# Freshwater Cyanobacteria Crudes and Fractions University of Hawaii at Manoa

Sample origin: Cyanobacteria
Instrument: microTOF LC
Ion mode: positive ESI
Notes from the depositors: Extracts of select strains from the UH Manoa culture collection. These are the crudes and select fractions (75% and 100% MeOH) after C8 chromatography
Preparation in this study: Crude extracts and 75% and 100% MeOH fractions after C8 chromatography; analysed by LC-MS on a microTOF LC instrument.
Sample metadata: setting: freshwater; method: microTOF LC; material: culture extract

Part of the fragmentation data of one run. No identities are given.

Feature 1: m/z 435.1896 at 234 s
426.682 7
426.180 7
346.158 8
345.659 30
345.158 100
336.152 6
311.065 5
309.174 6
300.081 4
293.054 11
272.130 7
264.133 16
228.059 7
219.049 10

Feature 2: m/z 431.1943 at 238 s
389.847 7
354.158 12
353.656 8
353.151 47
344.157 7
343.182 28
329.202 9
325.174 16
307.158 15
284.134 7
272.128 100
259.096 7
235.108 7
200.109 19

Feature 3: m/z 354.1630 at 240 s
345.661 34
345.152 100
336.155 27
311.060 41
309.174 31
294.051 20
293.051 24
292.156 17
291.158 21
269.109 21
264.130 54
237.041 20
228.056 38
219.061 25

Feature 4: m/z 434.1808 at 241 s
434.177 21
354.154 5
353.656 29
353.155 66
343.181 14
326.174 6
325.167 13
307.166 7
293.048 5
273.127 7
272.129 100
263.122 10
209.115 9
200.109 7

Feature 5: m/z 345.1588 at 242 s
339.235 57
323.937 51
314.146 53
312.217 57
291.080 57
286.125 100
276.164 51
264.096 98
256.935 51
256.125 62
253.112 55
230.156 53
225.126 57
193.090 62

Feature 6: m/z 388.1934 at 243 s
369.208 38
351.180 34
301.099 35
285.145 29
279.096 24
277.212 25
259.092 25
254.001 28
251.097 27
245.075 84
244.910 24
233.066 23
227.065 100
209.054 23

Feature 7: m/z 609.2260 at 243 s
609.230 64
592.220 33
591.218 100
484.189 12
471.675 14
400.170 13
345.154 16
321.092 12
319.102 12
309.178 13
307.182 15
291.161 12
282.989 15
264.970 11

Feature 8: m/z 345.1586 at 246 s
343.176 96
328.250 79
327.193 100
310.184 70
285.151 70
279.064 87
278.082 66
268.903 92
250.972 70
245.126 81
242.959 66
225.088 89
212.037 68
151.154 89

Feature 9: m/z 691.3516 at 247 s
691.351 100
689.335 22
688.842 2
688.359 4
530.299 5
529.298 12
527.280 3
495.340 2
354.159 3
347.099 2
345.659 4
345.158 12
272.134 4
191.102 2

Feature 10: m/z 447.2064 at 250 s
445.141 29
384.316 23
383.179 35
361.185 22
343.171 57
327.169 23
326.167 22
325.167 100
307.151 31
304.099 52
301.094 25
263.114 23
245.070 54
227.055 34

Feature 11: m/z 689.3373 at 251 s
689.337 100
686.828 1
529.289 1
528.283 4
527.280 17
366.229 1
365.235 1
354.162 2
353.655 6
353.155 13
347.096 2
325.238 1
274.128 1
272.129 9

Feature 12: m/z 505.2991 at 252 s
502.227 34
497.208 41
472.742 35
417.677 84
417.178 100
416.189 73
404.097 34
371.114 39
353.162 53
344.184 34
336.145 38
325.243 47
325.170 35
285.134 34

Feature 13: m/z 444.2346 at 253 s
383.176 22
354.199 28
347.150 19
343.177 100
341.178 23
325.174 58
321.170 23
307.153 34
294.073 19
270.135 25
261.028 21
257.111 21
255.099 19
185.105 19

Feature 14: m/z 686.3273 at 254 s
605.291 29
527.277 100
489.308 28
459.190 27
447.179 34
436.447 29
424.150 24
387.150 29
353.653 29
353.145 86
343.168 33
325.241 48
272.127 27
252.206 26

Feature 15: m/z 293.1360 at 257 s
286.153 98
255.096 50
246.069 47
238.075 45
235.046 55
231.056 53
229.074 55
226.074 58
221.108 45
214.065 50
212.103 100
203.102 56
201.036 50
159.100 50

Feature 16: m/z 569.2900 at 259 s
569.290 100
567.280 15
550.224 4
461.212 4
407.246 7
343.185 6
320.117 4
295.126 5
288.124 4
277.091 4
264.127 4
259.060 4
252.206 5
229.151 5

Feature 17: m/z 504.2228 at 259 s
466.250 29
426.183 26
417.677 27
417.174 100
416.208 70
371.131 61
363.132 33
343.171 33
336.155 27
325.238 29
325.165 26
310.114 27
300.079 57
280.119 28

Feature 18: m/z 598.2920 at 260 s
598.294 95
536.392 34
517.769 25
463.185 69
425.167 27
383.173 100
382.145 24
373.150 26
365.171 35
344.181 23
343.170 35
325.161 29
321.043 30
300.081 34

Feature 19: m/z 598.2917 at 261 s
598.291 43
596.784 23
596.422 27
536.396 26
517.268 28
463.682 51
463.179 55
425.168 19
417.177 21
383.172 100
381.153 33
365.182 22
345.135 19
325.173 32

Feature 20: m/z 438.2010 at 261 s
427.073 32
370.153 29
344.166 35
332.227 35
331.210 100
325.166 59
321.140 34
313.199 67
311.069 32
308.156 29
271.113 33
264.127 38
239.079 29
186.095 28

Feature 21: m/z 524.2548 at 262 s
517.284 6
508.776 15
508.277 35
399.167 9
327.186 15
311.066 10
309.181 16
293.054 24
275.046 6
273.137 7
265.132 6
264.132 100
243.106 6
217.198 6

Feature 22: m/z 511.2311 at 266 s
431.686 45
431.177 100
425.175 77
348.169 43
344.158 59
336.657 63
325.175 74
311.260 38
297.092 100
293.060 56
279.192 66
272.128 43
263.126 47
227.061 45

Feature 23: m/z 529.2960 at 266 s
529.295 56
527.281 100
365.225 3

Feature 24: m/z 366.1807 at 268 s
363.213 50
344.187 32
343.183 97
325.167 100
315.155 26
308.155 23
307.159 44
304.149 22
272.129 42
263.085 34
259.102 23
245.073 70
231.087 34
227.058 33

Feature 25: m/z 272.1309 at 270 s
272.128 100
265.122 42
261.141 30
254.123 23
253.095 23
245.113 43
237.093 30
235.125 23
233.095 25
227.023 50
223.206 41
220.057 26
213.041 26
163.048 29

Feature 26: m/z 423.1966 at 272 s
421.255 36
359.254 28
344.150 27
343.183 39
341.162 30
331.213 44
325.169 44
297.086 49
290.090 31
272.126 100
263.123 51
249.066 36
209.078 34
200.109 31

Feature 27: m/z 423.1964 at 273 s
359.253 39
343.184 49
333.250 37
331.213 61
313.198 69
297.093 62
295.132 43
293.120 40
290.089 100
272.124 44
249.069 47
247.088 36
243.098 43
183.004 36

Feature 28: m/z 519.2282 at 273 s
445.132 32
438.199 43
425.677 48
425.173 100
385.125 35
383.173 78
353.155 39
344.150 46
343.181 72
325.163 67
304.096 77
261.038 28
245.068 40
219.052 29

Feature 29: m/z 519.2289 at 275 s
517.273 44
445.137 44
438.702 47
438.196 73
425.174 85
385.131 49
383.174 100
345.157 37
344.159 63
343.177 50
325.171 73
307.156 45
304.100 84
267.087 40

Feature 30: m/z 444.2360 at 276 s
417.182 44
401.174 42
399.168 100
397.150 34
381.157 31
343.176 27
341.164 45
323.121 23
319.115 25
307.172 28
304.099 52
259.079 35
255.088 30
227.064 23

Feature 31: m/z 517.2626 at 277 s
517.264 32
435.734 26
435.231 43
427.728 23
401.174 31
384.171 23
383.174 100
381.156 50
365.164 48
347.154 24
343.181 97
325.171 87
310.116 29
289.109 34

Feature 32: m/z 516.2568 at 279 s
435.213 32
401.184 25
384.176 35
383.172 100
364.148 31
347.150 28
344.154 30
343.179 51
337.276 35
325.171 29
307.152 40
301.116 24
289.112 28
277.181 34

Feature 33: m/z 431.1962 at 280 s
353.151 20
344.658 18
344.150 67
343.179 53
325.167 34
307.161 28
297.093 100
272.133 66
263.125 21
249.069 28
231.055 26
225.070 24
216.068 24
213.045 24

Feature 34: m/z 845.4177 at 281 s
845.414 100
843.438 11
672.333 7
671.324 12
614.413 4
578.224 4
577.200 6
509.277 4
481.322 4
479.340 4
431.203 5
415.162 4
325.241 4
309.236 5

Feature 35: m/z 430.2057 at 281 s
353.151 55
344.149 90
343.178 54
325.167 37
309.235 37
297.093 100
288.086 53
272.129 37
263.110 45
245.077 54
231.058 56
227.058 56
219.050 41
213.042 42

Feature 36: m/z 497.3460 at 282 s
493.803 37
471.035 37
414.127 37
406.149 33
401.176 33
359.167 35
342.070 34
329.121 33
325.165 38
309.244 100
288.080 33
259.090 35
246.299 36
191.032 47

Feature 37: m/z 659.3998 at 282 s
657.347 18
480.336 12
479.329 16
315.173 24
309.241 37
301.163 12
283.151 100
253.143 20
245.137 28
239.123 9
227.127 13
207.101 64
178.094 15
177.091 38

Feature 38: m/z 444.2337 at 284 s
435.223 34
417.175 21
399.168 100
381.145 27
343.175 45
341.155 30
337.133 21
325.177 63
309.174 29
307.152 32
267.096 34
257.072 28
253.077 25
229.076 29

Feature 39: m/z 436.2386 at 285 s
383.178 100
365.167 39
347.153 49
343.186 24
327.184 28
325.162 20
309.184 25
291.168 25
287.115 28
285.101 27
269.108 29
267.093 21
247.092 20
229.074 19

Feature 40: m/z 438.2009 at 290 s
401.186 19
383.174 62
365.164 26
357.174 21
344.652 21
344.155 44
343.179 66
325.169 43
309.176 26
307.156 22
304.100 100
263.085 28
245.078 27
223.075 25

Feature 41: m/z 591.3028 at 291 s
591.306 75
588.261 41
582.297 56
456.687 46
456.193 88
387.202 100
369.194 62
365.164 40
363.144 44
351.188 55
343.183 46
309.243 69
294.138 36
293.053 40

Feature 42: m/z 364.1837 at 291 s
361.201 61
344.190 46
343.181 78
325.158 45
320.152 30
319.141 25
275.151 27
275.082 81
257.072 34
256.091 25
247.086 53
233.075 36
229.076 36
211.065 100

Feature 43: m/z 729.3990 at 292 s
729.404 100
727.401 78
726.404 19
725.400 10
711.390 13
667.409 6
551.358 15
549.322 6
527.278 7
511.291 9
509.267 5
413.172 5
317.158 11
309.240 16

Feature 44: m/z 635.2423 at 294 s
635.244 100
617.232 8
575.229 13
573.295 11
509.248 8
397.230 8
371.212 28
355.211 9
353.200 23
337.205 8
335.187 18
309.241 12
300.113 8
293.056 15

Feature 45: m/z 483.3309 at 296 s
466.319 14
465.319 34
359.243 9
344.160 7
341.235 8
327.181 6
310.254 31
309.243 100
249.070 7
235.207 7
231.124 26
214.117 7
213.114 19
213.047 7

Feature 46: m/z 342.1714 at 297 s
326.144 15
325.166 100
307.162 59
275.048 18
273.087 17
272.136 38
265.102 17
262.146 16
237.090 48
235.054 18
224.199 16
213.034 28
199.034 22
181.017 15

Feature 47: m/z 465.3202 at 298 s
465.314 36
463.300 100
359.248 45
344.190 30
343.184 35
342.242 33
341.229 51
337.203 30
331.111 33
325.171 34
323.205 40
301.110 26
299.087 34
286.136 34

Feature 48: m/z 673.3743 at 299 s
671.399 100
670.357 3
512.290 3
511.287 14
402.173 3
401.176 9
309.239 4
283.155 4
217.140 2

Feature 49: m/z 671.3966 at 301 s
671.397 100
669.353 7
512.291 2
511.288 12
489.363 2
402.169 2
401.169 8
336.149 2
331.181 2
310.244 2
309.245 3
253.134 2
235.200 1
217.139 1

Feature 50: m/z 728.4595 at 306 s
726.399 30
725.398 41
715.361 93
566.401 48
550.379 23
548.396 67
533.337 23
445.138 39
332.207 21
325.237 24
314.196 29
310.242 32
309.245 49
240.160 100

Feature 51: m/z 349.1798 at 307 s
344.187 17
343.179 100
325.169 90
307.157 22
272.128 41
269.142 19
263.088 20
249.071 28
245.073 27
238.085 12
237.088 15
231.055 37
227.060 14
213.044 21

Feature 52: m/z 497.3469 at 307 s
497.341 7
480.334 9
479.334 28
471.305 6
393.139 7
349.174 13
343.180 9
325.238 10
310.248 16
309.242 100
307.135 8
245.138 60
227.130 34
171.103 6

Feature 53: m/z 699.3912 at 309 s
699.391 100
697.373 10
696.367 11
695.365 8
682.396 3
681.382 6
517.344 3
512.286 5
511.284 15
509.273 4
431.120 3
429.174 8
309.246 5
227.128 3

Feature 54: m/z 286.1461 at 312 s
283.125 25
275.106 29
273.092 27
269.102 26
261.100 25
255.105 39
239.129 27
235.134 36
233.037 26
217.079 33
215.130 24
214.127 100
205.122 31
169.019 26

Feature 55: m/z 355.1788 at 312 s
343.181 100
326.155 17
325.167 52
313.182 21
308.164 17
307.155 31
265.164 17
263.091 24
259.103 21
257.078 18
243.065 27
229.082 19
227.057 22
209.050 33

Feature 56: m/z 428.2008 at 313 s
428.197 18
351.188 32
348.167 21
347.677 48
347.170 100
343.177 35
339.151 22
325.173 47
321.041 17
309.182 31
293.141 19
286.143 34
275.058 19
156.036 22

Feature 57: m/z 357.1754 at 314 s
344.182 12
343.178 100
326.171 7
325.169 73
308.163 5
307.158 35
276.150 6
272.129 29
263.081 24
245.072 40
228.063 5
227.061 38
223.206 6
209.052 8

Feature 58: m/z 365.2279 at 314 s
365.227 100
363.243 5
359.243 3
343.170 5
341.144 8
337.148 4
304.727 3
275.076 3
257.073 16
251.023 3
241.080 3
239.061 8
221.051 3
217.126 3

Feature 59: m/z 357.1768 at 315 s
344.183 20
343.179 100
326.171 15
325.169 76
307.158 40
301.093 6
276.150 10
273.109 8
272.129 34
263.088 27
245.072 48
237.084 9
227.060 29
209.050 18

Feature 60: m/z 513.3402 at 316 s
496.336 40
495.329 56
445.133 38
357.669 69
357.179 80
344.182 46
343.182 100
325.184 53
272.130 59
263.081 32
251.201 75
245.141 42
233.194 35
227.126 38

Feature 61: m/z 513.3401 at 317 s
495.324 96
493.350 74
371.126 43
357.180 78
343.178 89
336.143 41
325.184 68
309.241 100
272.129 95
259.157 59
251.203 95
245.142 48
245.079 53
227.129 42

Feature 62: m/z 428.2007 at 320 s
428.202 6
356.677 5
356.176 7
348.172 12
347.674 39
347.174 100
338.169 5
313.207 4
311.067 7
293.055 11
275.154 14
266.148 15
228.061 7
219.051 4

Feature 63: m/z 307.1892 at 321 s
305.202 100
284.156 33
279.149 27
269.929 45
264.936 37
259.106 33
251.114 56
245.100 31
243.108 29
237.174 25
233.173 38
225.078 33
193.011 45
164.124 29

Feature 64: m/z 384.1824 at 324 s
343.184 100
326.171 24
325.173 99
313.209 35
308.164 26
301.137 24
299.078 27
271.092 20
263.117 23
257.103 23
237.751 26
219.046 26
214.000 20
189.076 20

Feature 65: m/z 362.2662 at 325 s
362.265 100
344.186 4
343.166 8
326.170 3
325.166 11
315.107 3
307.155 7
305.203 4
303.199 2
272.130 3
259.095 5
258.060 2
253.077 2
241.094 2

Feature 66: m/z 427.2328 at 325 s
425.240 34
367.165 30
365.168 89
359.255 39
347.167 89
343.184 72
327.178 71
325.167 100
313.146 30
309.175 91
307.143 48
293.050 39
291.160 47
257.106 49

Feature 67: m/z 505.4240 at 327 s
505.424 100
487.413 13
469.402 5
435.346 5
421.329 6
403.319 4
377.339 4
375.316 4
363.324 7
363.145 3
349.309 8
293.247 4
279.231 7
265.218 7

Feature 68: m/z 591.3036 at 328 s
589.401 8
589.289 7
383.171 13
365.158 7
327.175 7
325.148 12
323.206 9
321.255 29
320.257 100
319.198 6
313.269 6
309.184 7
307.143 10
293.204 6

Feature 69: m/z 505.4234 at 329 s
505.423 100
488.419 5
487.409 12
469.398 5
435.343 7
421.325 5
393.303 6
377.334 5
375.324 6
371.146 4
363.325 7
349.303 9
279.227 7
265.222 6

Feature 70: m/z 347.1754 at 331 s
331.213 96
327.169 33
326.167 41
325.170 74
313.207 36
311.068 70
307.155 61
293.056 100
291.124 38
275.150 74
268.151 44
229.077 43
228.059 67
217.041 50

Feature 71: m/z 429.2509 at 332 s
388.207 27
387.206 100
370.198 19
369.195 77
351.184 48
333.178 28
327.185 15
325.168 20
309.181 26
287.119 15
269.107 20
247.089 21
229.075 31
211.064 18

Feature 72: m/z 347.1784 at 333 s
343.180 24
304.152 22
303.163 100
293.044 34
291.123 50
268.162 21
267.150 26
254.235 23
251.083 23
247.082 23
236.141 22
228.052 26
183.035 26
181.790 23

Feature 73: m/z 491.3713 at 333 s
489.320 100
488.300 31
451.165 31
423.177 41
419.189 51
403.306 29
353.162 53
343.175 50
337.192 41
327.182 29
326.175 29
325.171 55
275.117 42
263.117 35

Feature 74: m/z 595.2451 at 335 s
595.244 100
593.386 5
592.344 8
535.214 5
417.272 5
383.170 6
366.166 8
331.218 10
313.200 8
300.995 18
299.111 6
295.196 5
282.984 10
264.969 6

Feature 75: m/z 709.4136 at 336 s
709.412 100
707.417 5
595.242 3
531.360 3
512.288 9
511.284 15
481.308 3
439.194 9
407.305 3
325.164 2
320.259 3
313.275 7
309.239 6
255.155 2

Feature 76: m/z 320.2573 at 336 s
320.257 100
318.215 6
317.228 11
307.158 7
303.271 6
276.270 5
276.175 7
263.164 4
262.203 5
259.106 8
248.183 6
243.098 8
234.186 6
216.122 6

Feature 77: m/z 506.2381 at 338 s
431.116 23
425.705 13
425.210 60
419.695 37
419.191 100
378.118 35
347.675 15
347.174 36
297.093 27
293.060 14
263.064 24
249.064 14
231.058 30
213.046 26

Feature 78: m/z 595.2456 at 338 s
595.244 100
592.349 10
375.015 7
347.670 6
347.172 14
331.221 8
320.256 13
300.993 10
282.984 16
280.260 10
264.973 7
263.235 7
246.960 7
201.009 7

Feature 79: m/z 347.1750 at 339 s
347.175 70
331.217 37
313.211 19
312.069 14
311.065 80
307.146 16
295.199 24
293.056 100
275.153 25
266.147 63
233.033 27
228.058 40
219.054 25
217.037 13

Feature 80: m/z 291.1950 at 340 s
291.192 100
288.167 11
283.179 10
268.162 11
263.154 5
259.096 5
252.196 4
250.962 5
249.108 6
245.169 8
233.124 2
169.210 4
168.928 12
157.017 11

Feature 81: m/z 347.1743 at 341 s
343.185 54
338.167 16
333.204 15
331.216 21
325.170 100
311.065 71
293.056 54
276.175 21
275.151 36
266.154 71
242.135 19
229.143 21
227.024 19
217.041 48

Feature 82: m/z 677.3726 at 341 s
677.374 100
593.340 3
516.325 4
515.317 12
510.758 2
510.255 4
509.268 3
419.197 4
409.253 3
407.289 3
382.141 3
347.171 4
338.168 3
251.203 3

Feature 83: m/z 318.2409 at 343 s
318.237 100
316.323 18
301.243 16
276.276 14
276.132 16
274.134 12
265.070 13
264.241 12
258.952 19
253.097 16
247.140 16
237.230 15
233.085 13
225.129 14

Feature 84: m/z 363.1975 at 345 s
361.230 24
344.184 35
343.179 100
325.164 78
308.175 19
307.155 26
277.063 13
275.236 21
255.094 50
243.095 14
237.082 32
231.090 18
214.065 14
209.068 14

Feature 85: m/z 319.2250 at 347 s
319.224 100
317.317 4
313.209 6
301.210 4
301.110 6
293.057 4
278.915 6
264.987 4
243.147 4
239.099 8
237.142 5
212.018 4
209.050 6
163.081 4

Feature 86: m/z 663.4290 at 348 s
663.424 44
551.804 28
483.366 44
410.116 29
392.309 38
383.258 38
364.256 34
332.134 43
320.236 32
319.230 27
314.281 31
313.278 100
246.138 29
245.138 60

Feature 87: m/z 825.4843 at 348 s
825.494 44
823.500 36
822.493 32
821.500 39
647.414 16
484.363 40
483.369 98
325.225 17
314.281 28
313.272 100
309.237 26
273.111 17
245.139 73
227.128 45

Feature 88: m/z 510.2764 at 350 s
432.218 32
419.696 63
419.180 54
401.160 32
395.240 32
384.173 34
383.172 100
382.150 41
381.168 56
365.162 52
313.273 70
305.105 41
245.077 60
203.029 42

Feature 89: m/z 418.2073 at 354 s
418.202 46
347.676 31
347.169 100
338.163 36
329.144 37
313.275 43
307.157 31
266.142 26
235.050 28
223.064 26
219.051 25
217.042 33
209.062 28
199.031 34

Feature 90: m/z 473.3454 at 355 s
441.348 39
401.190 42
359.222 33
354.130 54
347.218 35
344.154 33
338.667 38
336.201 33
332.157 37
324.327 48
313.274 100
305.083 37
245.070 33
200.106 34

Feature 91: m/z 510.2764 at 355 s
510.280 50
507.299 36
429.239 24
384.176 37
383.176 100
382.163 24
365.166 39
347.164 42
313.272 41
310.124 38
301.120 26
257.107 26
239.095 24
229.074 22
